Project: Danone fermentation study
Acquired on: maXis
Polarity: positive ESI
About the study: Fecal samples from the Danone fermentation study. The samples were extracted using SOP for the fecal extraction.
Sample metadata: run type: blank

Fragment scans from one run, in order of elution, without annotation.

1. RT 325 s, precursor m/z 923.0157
245.934   14; 247.934   17; 321.932   14; 453.949   21; 545.961   15; 565.964   19; 677.976   47; 789.994   84; 790.994   9; 923.013   100

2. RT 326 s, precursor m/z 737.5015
215.202   8; 381.010   10; 475.944   8; 508.214   9; 545.089   8; 636.103   7; 650.670   9; 654.924   7; 733.552   7; 737.507   100

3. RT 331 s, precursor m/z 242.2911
98.920   100; 107.082   89; 215.053   78

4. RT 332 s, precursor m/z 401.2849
149.060   15; 197.007   8; 220.903   7; 224.907   7; 262.941   10; 291.264   9; 345.023   9; 374.975   7; 378.953   7; 401.285   100

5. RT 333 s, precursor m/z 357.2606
145.024   32; 163.073   33; 202.105   30; 207.992   29; 217.073   23; 250.910   23; 310.965   33; 317.172   26; 323.243   32; 355.289   100

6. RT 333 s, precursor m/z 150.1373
98.025   8; 105.033   36; 106.039   7; 117.998   7; 120.082   5; 122.095   7; 134.097   28; 135.105   100; 136.109   14

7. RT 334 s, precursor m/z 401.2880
149.063   15; 155.105   7; 188.919   8; 197.022   7; 261.115   9; 281.025   7; 352.887   7; 360.255   8; 399.074   10; 401.284   100

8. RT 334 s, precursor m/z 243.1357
85.065   4; 85.104   3; 86.104   6; 146.054   3; 164.938   3; 190.063   6; 217.030   4; 225.066   6; 238.947   3; 243.135   100

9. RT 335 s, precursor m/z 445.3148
127.073   7; 195.109   6; 232.856   7; 290.132   5; 337.091   6; 356.151   9; 401.031   8; 407.157   5; 438.087   5; 445.312   100

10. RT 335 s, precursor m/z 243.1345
80.948   5; 83.018   6; 85.101   7; 120.086   6; 144.988   8; 160.963   5; 197.006   5; 198.959   4; 205.044   5; 243.133   100

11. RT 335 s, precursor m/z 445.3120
136.918   8; 157.013   11; 179.062   9; 180.893   17; 204.919   11; 309.013   12; 426.144   9; 443.076   16; 443.308   9; 445.318   100

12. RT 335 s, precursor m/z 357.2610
75.027   8; 105.032   6; 109.100   9; 163.080   9; 288.918   13; 288.959   8; 295.125   6; 355.208   10; 355.278   7; 357.258   100

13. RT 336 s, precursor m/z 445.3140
77.017   7; 125.023   6; 127.116   6; 130.154   7; 253.247   6; 284.925   6; 412.064   8; 442.182   6; 443.343   6; 445.312   100

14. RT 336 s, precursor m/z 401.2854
163.078   7; 178.996   6; 259.158   9; 278.879   8; 320.975   7; 380.300   8; 381.309   11; 399.073   7; 399.305   10; 401.288   100

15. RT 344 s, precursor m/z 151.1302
105.033   6; 106.042   11; 128.019   6; 134.094   23; 135.102   100; 136.109   10; 148.116   9; 151.130   97

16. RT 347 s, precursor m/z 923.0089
229.921   9; 245.939   10; 247.933   16; 453.945   12; 545.957   11; 565.965   18; 677.974   47; 789.993   54; 791.002   13; 923.015   100

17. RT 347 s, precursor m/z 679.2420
326.291   4; 337.107   45; 338.110   14; 365.136   100; 366.137   21; 367.071   3; 367.127   5; 390.797   3; 472.830   3; 677.450   3

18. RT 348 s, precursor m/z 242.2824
107.084   6; 137.064   4; 161.883   6; 169.002   8; 195.932   5; 200.935   4; 219.033   3; 242.283   100

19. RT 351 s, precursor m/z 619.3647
97.048   7; 208.894   8; 288.954   9; 332.915   8; 337.095   7; 338.112   8; 446.809   8; 604.134   13; 617.824   13; 619.367   100

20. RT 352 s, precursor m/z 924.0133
247.933   2; 565.960   5; 677.974   7; 789.991   10; 922.011   100; 924.019   7

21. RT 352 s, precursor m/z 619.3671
141.047   7; 172.951   8; 197.115   8; 244.935   7; 365.099   9; 400.079   8; 457.994   7; 573.285   9; 574.376   12; 619.368   100

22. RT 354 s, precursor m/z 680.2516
314.930   4; 337.062   4; 337.103   27; 338.109   4; 339.111   7; 365.134   100; 366.141   17; 367.134   3; 603.765   3; 658.993   3

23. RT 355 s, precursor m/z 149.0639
105.037   27; 131.053   7; 134.095   43; 135.104   100

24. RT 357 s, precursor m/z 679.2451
89.060   3; 180.082   3; 226.868   3; 243.093   3; 249.905   3; 337.104   43; 338.122   6; 365.134   100; 365.392   4; 366.139   26

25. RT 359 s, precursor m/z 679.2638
324.664   6; 337.105   56; 338.110   23; 339.081   6; 365.020   5; 365.137   100; 366.137   17; 367.086   6; 400.927   6; 540.907   6

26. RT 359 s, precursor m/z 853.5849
624.744   7; 625.203   8; 702.350   7; 702.983   7; 740.286   6; 763.295   6; 808.002   11; 823.798   6; 833.036   7; 853.587   100

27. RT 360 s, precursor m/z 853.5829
128.948   6; 210.923   5; 226.924   5; 248.915   5; 266.885   5; 780.906   5; 807.998   20; 808.875   6; 808.996   5; 853.586   100

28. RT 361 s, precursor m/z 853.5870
294.884   6; 336.853   4; 365.128   4; 378.915   4; 550.784   5; 788.631   4; 807.993   11; 809.007   10; 851.062   6; 853.586   100

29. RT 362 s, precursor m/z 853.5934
123.084   6; 190.046   5; 337.106   6; 374.869   5; 751.809   5; 807.924   7; 808.016   27; 811.860   5; 851.595   7; 853.584   100

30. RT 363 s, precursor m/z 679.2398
226.958   9; 337.106   68; 338.109   13; 339.111   13; 365.135   100; 366.141   34; 546.729   5; 563.774   4; 650.080   5; 677.420   5

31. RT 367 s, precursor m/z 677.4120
238.777   5; 337.102   37; 338.112   11; 365.136   100; 366.137   19; 573.362   4; 631.359   5; 631.400   7; 658.497   4; 677.406   36

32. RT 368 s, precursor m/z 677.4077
166.059   7; 337.102   41; 364.996   7; 365.096   7; 365.137   100; 366.139   12; 418.720   6; 631.402   13; 632.397   7; 677.405   89

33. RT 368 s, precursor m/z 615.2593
186.912   6; 290.925   5; 306.879   6; 337.006   4; 337.105   100; 337.406   5; 338.110   34; 339.111   11; 425.175   4; 611.460   5

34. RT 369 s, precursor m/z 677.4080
317.936   6; 337.105   45; 361.223   5; 365.137   100; 366.139   21; 399.154   5; 616.562   7; 631.406   13; 658.505   6; 677.408   47

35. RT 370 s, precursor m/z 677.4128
164.924   8; 258.999   7; 337.105   72; 338.111   16; 365.134   100; 366.132   15; 428.107   8; 434.811   8; 632.362   8; 677.416   67

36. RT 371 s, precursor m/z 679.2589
219.899   5; 278.978   4; 337.043   5; 337.104   31; 338.120   8; 362.920   4; 365.136   100; 366.080   5; 366.138   16; 677.410   20

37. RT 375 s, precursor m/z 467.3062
162.977   8; 167.101   5; 208.021   7; 259.059   6; 265.135   6; 265.174   8; 289.140   7; 357.211   7; 437.848   6; 467.312   100

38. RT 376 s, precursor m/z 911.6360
200.950   6; 213.112   8; 233.077   8; 313.014   6; 337.105   7; 365.128   6; 600.963   8; 866.087   7; 868.892   6; 911.629   100

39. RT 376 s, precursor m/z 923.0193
247.932   35; 250.913   12; 321.930   28; 341.938   12; 453.951   11; 545.953   11; 565.970   18; 677.977   62; 789.990   74; 923.014   100

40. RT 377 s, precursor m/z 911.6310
260.949   5; 312.755   6; 365.136   4; 368.902   7; 384.189   9; 505.319   6; 554.961   4; 682.520   5; 722.015   4; 911.634   100

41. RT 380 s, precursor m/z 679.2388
136.041   6; 205.966   4; 244.865   4; 337.104   59; 338.103   18; 339.107   5; 365.135   100; 366.144   20; 477.127   4; 677.409   9

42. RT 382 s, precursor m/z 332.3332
91.052   11; 107.964   7; 149.060   100; 150.065   8; 164.932   7; 207.085   12; 228.859   7; 240.266   14; 275.110   11; 326.911   7

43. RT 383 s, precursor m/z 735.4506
145.047   7; 218.917   7; 226.957   9; 472.901   7; 549.816   7; 599.126   6; 689.388   6; 697.068   8; 732.516   11; 735.456   100

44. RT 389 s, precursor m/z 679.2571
248.882   5; 296.935   5; 336.930   8; 337.102   66; 338.103   12; 339.105   8; 365.138   100; 366.137   28; 404.909   9; 677.399   8

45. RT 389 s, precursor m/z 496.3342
158.965   8; 175.946   7; 226.950   10; 246.898   7; 343.211   6; 365.139   8; 398.834   9; 449.001   7; 493.318   7; 496.336   100

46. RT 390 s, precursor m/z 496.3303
186.908   7; 212.930   4; 215.141   5; 226.953   5; 244.164   4; 366.138   4; 442.817   4; 452.845   4; 493.324   5; 496.330   100

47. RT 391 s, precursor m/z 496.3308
117.091   10; 124.082   5; 144.080   6; 186.107   5; 218.923   4; 226.947   6; 244.865   7; 337.109   6; 494.512   5; 496.333   100

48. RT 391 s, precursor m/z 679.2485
164.921   5; 226.952   6; 285.130   4; 337.103   37; 338.112   12; 365.098   7; 365.137   100; 366.144   30; 587.863   4; 677.411   7

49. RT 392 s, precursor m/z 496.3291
99.082   5; 226.950   6; 233.088   7; 244.161   5; 257.153   6; 302.963   8; 324.840   6; 338.101   5; 430.289   5; 496.334   100

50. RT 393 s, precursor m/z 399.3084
80.948   7; 224.914   6; 283.193   9; 283.253   5; 300.162   6; 337.104   5; 338.861   6; 340.109   6; 378.807   6; 399.310   100

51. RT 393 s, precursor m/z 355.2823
95.020   8; 101.071   6; 111.948   8; 147.089   7; 155.099   6; 218.929   16; 298.873   7; 332.298   9; 336.839   10; 355.283   100

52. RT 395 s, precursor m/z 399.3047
90.979   7; 175.038   5; 244.880   6; 264.934   5; 287.126   4; 297.240   4; 351.872   4; 359.082   5; 397.286   4; 399.306   100

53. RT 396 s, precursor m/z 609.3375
186.912   8; 209.083   7; 265.969   7; 271.132   11; 297.254   12; 336.220   7; 337.105   11; 493.830   13; 590.975   10; 609.333   100

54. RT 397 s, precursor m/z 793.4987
107.966   8; 134.980   7; 302.828   7; 326.807   9; 649.971   7; 709.042   8; 747.486   10; 772.805   7; 789.538   7; 793.502   100

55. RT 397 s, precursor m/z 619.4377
158.988   11; 221.089   9; 260.929   8; 268.952   8; 337.104   18; 387.027   8; 414.844   10; 578.304   10; 615.437   8; 619.431   100

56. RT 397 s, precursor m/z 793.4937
151.115   4; 175.122   4; 242.931   5; 425.135   4; 631.393   5; 747.418   6; 747.483   13; 748.485   7; 790.586   4; 793.493   100

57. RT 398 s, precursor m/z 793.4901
261.170   5; 397.202   5; 550.876   5; 689.450   6; 706.393   7; 708.441   6; 747.482   15; 748.506   5; 751.240   5; 793.487   100

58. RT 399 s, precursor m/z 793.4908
85.099   7; 221.140   7; 226.948   16; 404.930   8; 463.169   8; 615.415   7; 647.358   10; 747.485   7; 748.501   14; 793.488   100

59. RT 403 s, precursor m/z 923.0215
247.930   19; 321.931   22; 433.940   13; 453.953   12; 545.960   14; 565.960   17; 677.973   30; 789.992   51; 790.999   20; 923.013   100

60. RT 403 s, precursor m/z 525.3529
117.090   6; 142.025   5; 186.119   5; 218.127   5; 264.921   7; 290.680   5; 301.896   5; 353.122   6; 424.786   5; 525.357   100

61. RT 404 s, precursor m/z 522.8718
149.060   63; 215.145   93; 245.975   58; 365.145   65; 396.855   100; 424.841   60; 494.028   60; 509.414   93; 517.986   70; 519.842   88

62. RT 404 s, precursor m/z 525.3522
117.092   6; 186.128   5; 216.897   5; 242.292   4; 329.195   4; 337.111   6; 522.313   4; 522.600   6; 523.189   5; 525.351   100

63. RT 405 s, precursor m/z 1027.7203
80.951   12; 135.004   10; 158.964   15; 203.136   13; 226.948   14; 256.175   8; 337.100   13; 996.216   9; 1025.663   7; 1027.705   100

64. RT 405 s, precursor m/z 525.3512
117.089   17; 186.916   10; 232.220   5; 320.877   8; 349.372   5; 474.663   7; 478.762   7; 481.115   6; 522.608   5; 525.356   100

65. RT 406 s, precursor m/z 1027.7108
244.872   8; 266.880   8; 321.892   25; 432.078   8; 609.389   10; 622.743   8; 658.955   10; 968.943   9; 1025.662   10; 1027.720   100

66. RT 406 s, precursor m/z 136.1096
120.085   8; 121.087   17; 136.112   100

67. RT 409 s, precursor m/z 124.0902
81.059   100; 97.026   82

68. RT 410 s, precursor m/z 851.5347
106.950   7; 174.958   7; 190.923   10; 242.922   9; 363.858   7; 805.538   22; 808.009   17; 808.979   10; 847.568   8; 851.534   100

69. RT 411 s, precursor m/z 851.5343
226.950   5; 298.033   5; 329.111   4; 420.802   4; 541.215   4; 579.058   4; 805.527   7; 806.555   5; 808.002   12; 851.532   100

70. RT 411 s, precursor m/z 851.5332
343.158   4; 409.155   4; 457.274   5; 787.798   5; 805.532   5; 807.995   10; 808.039   6; 809.992   4; 848.596   5; 851.535   100

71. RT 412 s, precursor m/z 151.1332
82.051   5; 119.072   4; 120.083   5; 120.884   2; 134.096   3; 135.104   100; 136.109   9; 149.138   4; 151.131   53

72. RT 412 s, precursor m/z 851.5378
226.949   5; 237.064   4; 268.892   5; 362.922   4; 747.499   5; 795.279   4; 805.533   9; 807.994   11; 847.574   6; 851.533   100

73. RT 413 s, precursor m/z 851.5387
296.890   9; 299.921   7; 337.086   8; 515.663   7; 583.990   8; 613.113   7; 714.664   9; 808.001   29; 821.076   7; 851.534   100

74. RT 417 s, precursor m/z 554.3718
81.029   5; 87.046   5; 111.068   4; 175.132   7; 186.894   6; 244.169   5; 337.107   7; 372.227   5; 551.888   5; 554.376   100

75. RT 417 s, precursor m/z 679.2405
91.939   5; 337.061   6; 337.103   52; 338.108   8; 362.920   7; 365.137   100; 366.139   16; 367.140   6; 639.010   5; 677.444   10

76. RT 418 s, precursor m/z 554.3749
90.963   4; 135.101   3; 215.139   4; 247.119   4; 264.923   4; 294.943   6; 303.214   4; 306.838   4; 439.305   4; 554.371   100

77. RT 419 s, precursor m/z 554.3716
117.084   5; 128.954   6; 198.954   5; 226.952   5; 270.280   4; 283.280   7; 287.158   4; 304.116   4; 481.801   5; 554.372   100

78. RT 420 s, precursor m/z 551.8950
148.028   48; 186.118   55; 186.915   100; 216.148   45; 217.079   40; 222.877   38; 244.163   46; 299.042   40; 306.918   43; 543.880   52

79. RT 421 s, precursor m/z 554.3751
115.077   4; 213.028   6; 220.930   8; 246.866   4; 260.833   5; 268.902   6; 331.209   7; 432.007   5; 551.537   4; 554.372   100

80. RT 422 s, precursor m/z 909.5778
156.968   8; 158.958   18; 226.951   19; 246.868   10; 254.897   11; 322.887   8; 401.230   10; 634.856   10; 863.581   14; 909.578   100

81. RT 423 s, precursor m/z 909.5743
226.949   9; 420.886   6; 429.912   5; 502.747   5; 531.320   4; 606.751   6; 863.576   15; 864.572   5; 906.637   7; 909.572   100

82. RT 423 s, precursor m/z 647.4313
226.949   21; 264.176   10; 337.104   100; 338.113   30; 365.133   9; 390.870   8; 416.231   8; 500.992   9; 510.922   8; 647.431   53

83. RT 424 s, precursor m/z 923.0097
229.921   11; 247.933   28; 250.910   18; 321.934   16; 565.961   18; 677.980   29; 678.958   8; 789.989   52; 790.987   15; 923.015   100

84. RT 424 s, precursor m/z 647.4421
158.960   4; 226.955   5; 246.865   4; 278.885   4; 285.082   4; 337.104   100; 339.059   5; 368.020   4; 467.849   4; 647.441   28

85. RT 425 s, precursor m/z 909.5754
226.951   12; 228.128   5; 379.914   4; 409.109   4; 430.915   5; 863.569   17; 864.568   5; 905.574   5; 906.627   6; 909.581   100

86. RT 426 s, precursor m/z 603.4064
87.043   11; 177.054   8; 185.141   15; 217.037   8; 226.952   7; 324.199   8; 338.099   13; 350.822   7; 600.973   8; 603.410   100

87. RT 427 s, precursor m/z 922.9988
247.931   24; 319.935   18; 321.928   18; 453.951   22; 565.964   26; 677.977   62; 678.976   13; 789.992   92; 791.001   14; 923.007   100

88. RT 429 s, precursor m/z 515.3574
107.963   8; 128.953   6; 160.960   7; 213.013   6; 288.863   7; 297.827   7; 332.906   8; 388.960   6; 432.525   10; 515.355   100

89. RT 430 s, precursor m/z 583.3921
117.093   6; 186.913   5; 233.138   5; 233.170   9; 233.186   9; 244.153   7; 298.313   6; 300.291   5; 429.291   6; 583.395   100

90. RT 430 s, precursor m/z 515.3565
80.950   12; 128.949   10; 158.965   13; 164.928   7; 224.890   7; 251.042   7; 254.953   6; 386.813   7; 416.972   8; 515.357   100

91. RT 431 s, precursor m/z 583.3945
117.090   4; 213.103   3; 243.953   4; 401.847   3; 487.070   3; 505.326   3; 567.444   4; 572.765   4; 572.896   5; 583.392   100

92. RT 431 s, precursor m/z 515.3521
99.084   8; 154.031   13; 158.969   6; 235.151   6; 256.268   8; 363.163   8; 402.857   7; 451.056   7; 513.356   9; 515.356   100

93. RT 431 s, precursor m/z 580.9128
89.061   42; 117.090   74; 164.928   61; 175.137   100; 221.119   51; 226.962   61; 331.222   72; 365.135   40; 371.237   40; 551.876   47

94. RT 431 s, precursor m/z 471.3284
97.105   6; 142.942   8; 163.012   8; 194.939   8; 362.942   8; 419.236   13; 427.267   8; 468.443   6; 469.464   7; 471.331   100

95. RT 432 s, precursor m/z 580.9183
117.089   78; 197.065   42; 215.145   100; 226.958   47; 233.005   47; 244.872   66; 313.201   47; 441.240   42; 545.355   53; 577.886   44

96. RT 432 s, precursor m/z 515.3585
99.046   6; 106.952   6; 141.049   7; 320.204   10; 338.107   7; 372.234   7; 418.088   8; 447.839   7; 513.482   7; 515.354   100

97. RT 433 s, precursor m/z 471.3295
186.915   9; 224.019   5; 224.881   6; 311.274   5; 337.115   7; 363.178   9; 374.868   4; 468.385   7; 469.311   14; 471.328   100

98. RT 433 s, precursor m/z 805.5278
226.954   46; 244.127   9; 529.230   9; 604.865   9; 710.003   11; 759.537   16; 795.268   12; 801.509   12; 803.606   9; 805.522   100

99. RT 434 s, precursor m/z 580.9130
81.033   56; 89.061   62; 117.092   100; 142.949   52; 233.938   58; 306.870   54; 366.900   52; 523.624   56; 539.122   52; 572.403   79

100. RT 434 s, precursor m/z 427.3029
149.061   4; 198.906   5; 218.916   4; 226.953   12; 291.092   4; 314.850   5; 361.871   8; 376.753   6; 425.213   10; 427.303   100
